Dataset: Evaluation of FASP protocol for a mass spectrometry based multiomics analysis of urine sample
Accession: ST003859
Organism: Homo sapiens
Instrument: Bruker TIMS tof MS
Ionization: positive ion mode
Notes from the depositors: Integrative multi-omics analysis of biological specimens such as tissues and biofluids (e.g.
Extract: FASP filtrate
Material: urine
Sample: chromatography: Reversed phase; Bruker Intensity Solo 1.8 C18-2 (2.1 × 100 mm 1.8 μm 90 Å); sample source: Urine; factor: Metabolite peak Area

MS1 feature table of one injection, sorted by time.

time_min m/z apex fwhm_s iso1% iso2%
5.31 231.131 6.4e3 5 - -
5.31 412.160 4.0e3 5 - -
5.31 268.162 2.8e3 5 21 -
5.31 182.042 2.5e3 5 - -
5.31 213.121 2.2e3 6 - -
5.31 379.117 1.9e3 6 - -
5.31 344.093 1.9e3 7 - -
5.31 436.223 1.7e3 5 - -
5.31 318.187 9.4e3 5 15 -
5.31 175.084 2.6e3 11 - -
5.31 460.091 2.1e3 4 - -
5.31 571.192 1.8e3 4 32 -
5.33 112.049 7.1e3 5 - -
5.33 84.080 4.7e3 6 - -
5.33 126.089 2.9e3 6 - -
5.33 308.081 2.6e3 5 - -
5.33 226.068 2.0e3 5 - -
5.34 232.581 7.9e3 3 - -
5.34 71.048 3.0e3 5 - -
5.34 490.131 2.0e3 6 - -
5.34 261.141 4.2e3 5 - -
5.34 120.079 2.4e3 12 - -
5.34 720.331 1.9e3 4 - -
5.34 57.033 1.8e3 6 - -
5.34 391.128 1.8e3 4 - -
5.35 348.124 7.1e3 5 20 -
5.35 144.100 3.4e3 6 - -
5.35 283.123 2.6e3 6 - -
5.35 319.125 1.9e3 5 - -
5.35 371.224 1.9e3 4 - -
5.35 136.037 1.8e3 7 - -
5.36 223.105 5.2e3 5 14 -
5.36 472.175 2.1e3 5 - -
5.37 297.140 9.3e3 5 22 -
5.37 274.161 7.9e3 16 - -
5.37 334.181 7.0e3 4 20 -
5.37 311.120 5.9e3 5 - -
5.37 226.105 4.1e3 5 - -
5.37 314.155 3.4e3 7 - -
5.37 162.019 2.2e3 7 - -
